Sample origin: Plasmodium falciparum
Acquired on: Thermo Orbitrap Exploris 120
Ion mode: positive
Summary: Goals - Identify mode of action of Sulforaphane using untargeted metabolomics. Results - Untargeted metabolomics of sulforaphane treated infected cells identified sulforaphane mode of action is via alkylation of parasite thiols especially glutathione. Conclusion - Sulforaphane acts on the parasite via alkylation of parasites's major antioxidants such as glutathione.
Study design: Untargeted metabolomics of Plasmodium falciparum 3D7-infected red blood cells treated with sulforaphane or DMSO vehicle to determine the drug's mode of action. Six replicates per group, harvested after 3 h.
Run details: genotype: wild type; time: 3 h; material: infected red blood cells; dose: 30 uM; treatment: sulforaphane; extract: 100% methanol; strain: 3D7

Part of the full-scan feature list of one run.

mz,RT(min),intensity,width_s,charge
119.052,5.79,3.5e5,15,-
228.196,5.79,3.5e5,50,-
815.564,5.79,3.1e5,68,-
761.647,5.81,3.1e5,50,-
840.576,5.82,5.2e5,51,-
402.268,5.84,1.7e6,57,1
498.341,5.84,2.5e5,60,-
80.037,5.85,3.7e5,64,-
279.093,5.85,2.8e5,83,-
786.529,5.87,6.5e5,52,-
811.531,5.87,3.4e5,42,-
243.207,5.87,3.2e5,37,-
475.326,5.92,1.2e6,5,-
520.333,5.93,2.3e5,27,-
842.719,5.95,1.1e6,103,-
685.203,5.99,8.9e5,140,-
761.552,5.99,2.2e5,5,-
843.731,6.01,9.9e5,68,-
90.746,6.01,5.3e5,29,-
745.623,6.01,2.3e5,23,-
802.688,6.02,1.0e6,41,-
717.591,6.02,9.1e5,25,-
612.181,6.02,7.6e5,70,1
827.699,6.02,7.0e5,50,-
537.166,6.02,6.0e5,57,-
482.405,6.02,2.4e5,42,-
611.185,6.04,1.1e6,243,-
730.594,6.04,5.3e5,20,-
734.625,6.05,6.7e5,41,-
813.631,6.05,2.2e5,8,-
801.685,6.07,2.0e6,46,-
799.669,6.07,1.2e6,43,1
90.522,6.07,9.2e5,80,-
757.622,6.07,4.7e5,32,1
773.654,6.07,4.5e5,30,-
344.228,6.07,4.0e5,13,-
187.126,6.07,3.1e5,31,-
703.615,6.07,2.5e5,5,-
90.410,6.08,1.7e6,63,-
729.591,6.08,1.3e6,24,-
198.149,6.08,4.9e5,31,-
247.057,6.08,4.8e5,16,-
840.704,6.08,4.4e5,49,-
718.593,6.08,3.6e5,22,-
75.502,6.10,2.2e6,4,-
841.716,6.10,2.0e6,85,-
759.638,6.10,1.6e6,34,-
90.634,6.10,1.0e6,52,-
215.175,6.10,1.0e6,41,-
627.433,6.10,9.0e5,39,-
78.287,6.10,7.2e5,18,-
90.746,6.10,5.4e5,6,-
87.519,6.10,4.0e5,32,-
428.373,6.11,1.8e6,7,-
78.176,6.11,1.7e6,21,-
733.623,6.11,1.5e6,40,-
829.715,6.11,6.0e5,25,1
619.479,6.11,4.2e5,30,-
256.176,6.11,3.9e5,7,-
225.196,6.11,3.7e5,8,-
719.570,6.11,2.8e5,10,-
721.588,6.11,2.5e5,7,-
441.344,6.13,1.5e6,7,-
818.708,6.13,7.4e5,20,-
312.217,6.13,5.7e5,5,-
195.123,6.14,2.0e6,9,-
239.149,6.14,1.3e6,13,-
202.217,6.14,1.1e6,7,-
494.360,6.14,8.2e5,4,-
171.149,6.14,7.5e5,101,-
393.311,6.14,7.5e5,51,-
522.356,6.16,2.3e6,6,-
453.376,6.16,2.0e6,6,-
685.132,6.16,1.4e6,5,-
230.248,6.16,1.2e6,7,-
658.415,6.16,8.5e5,6,-
424.342,6.16,7.5e5,5,-
113.336,6.16,7.3e5,5,-
689.434,6.16,6.5e5,10,-
636.499,6.16,6.3e5,8,-
74.060,6.16,6.3e5,20,-
705.222,6.16,5.2e5,7,-
180.102,6.16,4.2e5,6,-
684.830,6.17,2.1e6,5,-
454.363,6.17,1.9e6,7,-
524.371,6.17,1.8e6,5,-
680.763,6.17,1.7e6,6,-
720.555,6.17,1.6e6,14,-
693.939,6.17,1.3e6,4,-
654.013,6.17,1.3e6,5,-
676.126,6.17,1.3e6,6,-
226.180,6.17,1.2e6,6,-
654.415,6.17,1.2e6,6,-
508.377,6.17,1.1e6,6,-
369.238,6.17,1.1e6,4,-
676.227,6.17,1.1e6,5,-
758.223,6.17,1.0e6,7,-
752.471,6.17,8.2e5,6,-
510.393,6.17,8.1e5,7,-
676.428,6.17,8.1e5,12,-
700.105,6.17,7.2e5,8,-
675.648,6.17,7.2e5,8,-
476.306,6.17,6.9e5,5,-
583.499,6.17,6.0e5,7,-
169.879,6.17,5.8e5,4,-
542.429,6.17,5.5e5,7,-
247.167,6.19,2.1e6,4,-
469.339,6.19,1.8e6,8,-
130.086,6.19,1.8e6,6,-
671.724,6.19,1.8e6,5,-
343.296,6.19,1.8e6,5,-
491.299,6.19,1.8e6,5,-
77.394,6.19,1.7e6,5,-
710.554,6.19,1.6e6,7,-
654.114,6.19,1.4e6,5,-
717.467,6.19,1.4e6,5,-
690.769,6.19,1.3e6,5,-
695.507,6.19,1.1e6,5,-
203.086,6.19,1.1e6,6,-
645.308,6.19,1.1e6,7,-
667.322,6.19,9.4e5,6,-
244.191,6.19,9.2e5,5,-
356.254,6.19,8.3e5,5,-
451.328,6.19,7.7e5,5,-
671.424,6.19,7.5e5,9,-
202.180,6.19,6.8e5,4,-
216.160,6.19,6.8e5,4,-
720.152,6.19,6.2e5,9,-
662.919,6.20,2.2e6,5,-
228.173,6.20,1.7e6,5,-
645.509,6.20,1.6e6,6,-
654.315,6.20,1.3e6,8,-
239.139,6.20,1.1e6,6,-
654.214,6.20,9.4e5,9,-
649.811,6.20,9.1e5,6,-
711.502,6.20,8.7e5,4,-
598.418,6.22,2.3e6,4,-
97.040,6.22,2.2e6,4,-
203.139,6.22,1.4e6,4,-
246.170,6.22,1.4e6,3,-
412.797,6.22,1.3e6,5,-
503.299,6.22,1.1e6,4,-
356.327,6.22,9.8e5,12,-
566.929,6.22,8.3e5,5,-
382.272,6.22,7.6e5,3,-
459.271,6.22,7.2e5,5,-
100.112,6.22,6.7e5,91,-
307.212,6.22,5.6e5,5,-
609.817,6.23,1.3e6,4,-
302.305,6.23,1.2e6,6,-
178.144,6.23,1.2e6,6,-
229.155,6.23,1.0e6,9,-
582.495,6.23,9.4e5,10,-
348.257,6.23,5.9e5,4,-
808.664,6.23,4.2e5,6,-
147.076,6.25,9.3e5,7,-
148.097,6.25,6.9e5,5,-
742.539,6.25,6.5e5,27,1
90.634,6.25,5.5e5,4,-
284.331,6.25,4.1e5,10,-
101.071,6.25,4.0e5,9,-
314.280,6.25,4.0e5,20,-
816.650,6.25,3.9e5,25,-
676.547,6.25,3.8e5,6,-
806.570,6.25,3.8e5,29,-
794.569,6.25,3.2e5,41,-
729.591,6.25,2.8e5,25,-
883.610,6.25,2.6e5,22,-
785.589,6.26,1.6e6,35,-
706.539,6.26,7.4e5,33,-
809.589,6.26,6.8e5,49,-
772.585,6.26,5.9e5,26,-
744.589,6.26,5.5e5,25,-
87.736,6.26,5.5e5,25,-
780.554,6.26,5.1e5,45,1
757.558,6.26,5.0e5,20,-
717.526,6.26,4.6e5,23,-
776.611,6.26,4.5e5,24,1
827.700,6.26,4.2e5,24,-
746.605,6.26,4.2e5,8,-
734.378,6.26,4.0e5,10,2
839.701,6.26,4.0e5,21,-
90.522,6.26,3.7e5,20,-
113.071,6.26,3.4e5,10,-
692.523,6.26,3.4e5,19,-
636.313,6.26,3.4e5,7,-
78.176,6.26,2.9e5,16,-
702.563,6.26,2.9e5,12,-
271.075,6.28,1.4e6,10,-
132.102,6.28,6.5e5,45,-
843.732,6.28,5.6e5,35,-
244.264,6.28,5.4e5,18,-
740.522,6.28,5.2e5,27,1
81.619,6.28,4.9e5,35,-
829.716,6.28,4.2e5,16,-
818.710,6.28,3.9e5,34,-
721.558,6.28,3.9e5,15,-
836.616,6.28,3.8e5,29,1
813.620,6.28,3.8e5,38,-
87.401,6.28,3.6e5,35,-
90.746,6.28,2.6e5,29,-
84.734,6.28,2.4e5,25,-
773.654,6.28,2.3e5,16,-
117.139,6.29,1.4e6,65,-
789.676,6.29,7.2e5,19,-
802.688,6.29,5.1e5,33,-
767.542,6.29,3.1e5,17,-
401.248,6.29,2.5e5,67,-
803.636,6.29,2.3e5,20,-
162.149,6.31,2.3e6,15,-
189.123,6.31,1.5e6,24,-
124.039,6.31,1.0e6,9,-
252.109,6.31,5.5e5,9,-
730.574,6.31,3.6e5,21,-
680.553,6.31,2.7e5,5,-
807.574,6.31,2.7e5,7,-
756.554,6.32,9.5e5,51,-
383.218,6.32,7.5e5,76,-
812.617,6.32,6.8e5,34,-
638.573,6.32,5.4e5,58,-
733.622,6.32,4.9e5,11,-
636.402,6.32,4.2e5,8,-
84.286,6.32,2.6e5,25,-
369.352,6.32,2.4e5,6,-
862.336,6.32,2.3e5,6,-
738.507,6.32,2.3e5,37,-
84.733,6.32,2.3e5,32,-
382.180,6.34,6.0e5,9,-
707.543,6.34,3.2e5,25,-
184.144,6.34,2.9e5,99,-
770.569,6.34,2.9e5,31,-
675.760,6.34,2.5e5,8,-
676.026,6.34,2.2e5,6,-
256.300,6.35,3.3e5,27,-
383.296,6.35,2.6e5,32,-
671.825,6.35,2.4e5,7,-
760.643,6.37,3.8e5,20,-
286.311,6.37,3.2e5,16,-
759.223,6.37,3.2e5,108,-
314.342,6.37,2.7e5,25,-
766.538,6.38,5.0e5,59,-
471.293,6.38,3.3e5,8,-
773.590,6.38,2.9e5,34,-
782.569,6.40,1.8e6,64,-
810.601,6.40,1.1e6,55,1
400.244,6.40,8.9e5,81,-
259.202,6.41,7.9e5,25,-
313.176,6.41,2.9e5,42,-
744.467,6.41,2.9e5,10,-
453.377,6.41,2.4e5,18,-
152.071,6.43,9.3e5,10,-
340.276,6.43,3.5e5,14,-
676.428,6.43,3.2e5,8,-
636.556,6.43,2.9e5,38,-
658.616,6.43,2.3e5,5,-
199.181,6.44,4.2e5,103,-
310.140,6.46,1.1e6,19,-
752.559,6.46,2.5e5,24,-
270.164,6.46,2.4e5,12,-
764.608,6.47,6.9e5,29,-
235.913,6.47,3.8e5,55,-
834.601,6.47,3.4e5,15,-
229.182,6.47,3.3e5,17,-
212.088,6.47,3.2e5,25,-
729.681,6.47,2.2e5,6,-
471.354,6.49,1.0e6,52,1
168.065,6.49,7.3e5,13,-
680.429,6.49,5.3e5,10,-
233.915,6.49,3.7e5,32,-
667.221,6.49,2.5e5,12,-
269.161,6.50,1.7e6,19,-
531.256,6.50,1.2e6,15,-
485.247,6.50,7.0e5,16,-
90.634,6.50,4.1e5,4,-
453.307,6.50,2.8e5,9,-
150.055,6.50,2.3e5,11,-
830.720,6.50,2.2e5,17,-
144.982,6.52,2.1e6,89,-
679.550,6.52,5.8e5,27,-
400.198,6.52,3.9e5,14,-
769.557,6.52,3.0e5,52,-
365.207,6.53,4.2e5,59,-
257.150,6.53,3.9e5,65,-
232.154,6.55,1.4e6,11,-
484.746,6.55,1.3e6,15,-
207.124,6.55,4.3e5,103,-
532.260,6.55,4.0e5,15,-
247.166,6.55,2.5e5,16,-
90.091,6.57,2.4e6,26,-
145.097,6.57,4.7e5,77,-
194.067,6.58,3.2e5,11,-
368.425,6.58,2.7e5,13,-
430.222,6.58,2.4e5,11,-
81.045,6.60,1.9e6,191,-
219.134,6.60,1.0e6,36,-
763.373,6.60,2.7e5,17,-
263.139,6.61,9.2e5,15,-
87.625,6.61,8.1e5,36,-
247.135,6.61,5.0e5,6,-
612.557,6.61,3.3e5,38,-
340.277,6.61,3.2e5,17,-
433.248,6.61,3.1e5,14,-
213.095,6.61,2.8e5,9,-
340.747,6.61,2.3e5,17,-
247.152,6.63,3.8e5,11,-
999.705,6.63,2.4e5,60,-
442.114,6.63,2.2e5,15,-
733.623,6.64,3.1e5,17,-
440.251,6.66,6.1e5,20,-
213.094,6.66,2.6e5,8,-
680.554,6.66,2.3e5,7,-
248.141,6.67,4.1e5,14,-
865.184,6.67,3.4e5,15,-
189.074,6.70,9.9e5,14,-
249.151,6.70,4.9e5,13,-
198.149,6.72,2.6e5,50,-
403.198,6.73,1.4e6,20,1
90.634,6.73,3.2e5,35,-
469.125,6.73,2.8e5,13,-
645.209,6.75,2.2e5,8,-
227.169,6.76,3.3e5,33,-
212.089,6.76,3.0e5,23,-
369.352,6.76,2.5e5,60,-
321.192,6.78,3.2e5,24,-
232.118,6.79,2.6e5,15,-
485.272,6.81,6.4e5,16,-
971.673,6.81,4.4e5,64,-
689.235,6.81,3.0e5,5,-
471.293,6.81,2.4e5,19,-
547.139,6.82,5.5e5,15,-
258.279,6.84,3.2e5,36,-
220.118,6.85,6.4e5,15,-
453.317,6.85,3.6e5,45,-
213.094,6.85,2.7e5,12,-
536.132,6.87,1.8e6,14,1
679.542,6.87,4.9e5,7,-
300.780,6.87,4.8e5,27,-
212.088,6.87,4.3e5,15,-
227.168,6.87,4.2e5,65,-
212.101,6.87,3.7e5,7,-
210.197,6.87,3.0e5,69,-
268.104,6.88,1.2e6,13,-
387.188,6.88,6.8e5,19,-
340.246,6.88,5.7e5,45,2
114.091,6.88,4.5e5,64,-
259.165,6.88,3.7e5,56,-
229.182,6.88,2.9e5,25,-
305.124,6.88,2.8e5,15,-
524.283,6.90,2.8e5,18,-
453.376,6.90,2.8e5,15,-
187.108,6.90,2.6e5,28,-
247.111,6.93,4.5e5,15,-
479.192,6.93,2.6e5,11,-
679.481,6.95,3.8e5,8,-
251.070,6.96,6.5e5,20,-
213.095,6.96,3.4e5,9,-
640.588,6.96,3.1e5,64,-
245.096,6.98,2.5e5,11,-
679.549,7.01,4.6e5,5,-
183.160,7.02,2.6e5,87,-
302.676,7.02,2.5e5,15,-
89.071,7.05,6.3e5,90,-
763.361,7.05,2.6e5,14,-
272.161,7.05,2.6e5,16,-
677.836,7.05,2.3e5,10,2
106.086,7.07,5.2e5,97,-
212.090,7.07,3.7e5,6,-
239.114,7.07,2.7e5,23,-
328.139,7.07,2.3e5,24,-
834.601,7.07,2.2e5,28,-
340.273,7.10,5.3e5,48,-
212.102,7.10,4.4e5,53,-
513.238,7.10,4.3e5,23,-
104.107,7.10,2.4e5,11,-
454.368,7.10,2.4e5,10,-
303.153,7.11,1.4e6,25,-
213.094,7.11,3.6e5,9,-
361.140,7.13,4.2e5,12,-
462.349,7.14,2.4e6,32,2
501.267,7.14,1.7e6,16,1
112.087,7.14,1.3e6,96,-
276.196,7.14,1.2e6,107,-
179.035,7.14,2.7e5,59,-
703.500,7.14,2.5e5,48,-
727.341,7.16,6.9e5,16,1
526.874,7.16,2.8e5,31,-
453.377,7.16,2.5e5,33,-
104.071,7.17,1.5e6,105,-
146.980,7.17,9.6e5,104,-
128.071,7.17,7.1e5,94,-
712.355,7.17,3.2e5,17,-
585.768,7.17,3.2e5,17,-
348.257,7.17,3.2e5,15,-
428.276,7.17,3.0e5,63,-
416.241,7.17,2.7e5,13,-
300.278,7.19,9.4e5,97,-
229.182,7.19,2.8e5,17,-
99.055,7.19,2.6e5,83,-
136.079,7.20,2.3e5,14,-
727.842,7.22,5.4e5,17,-
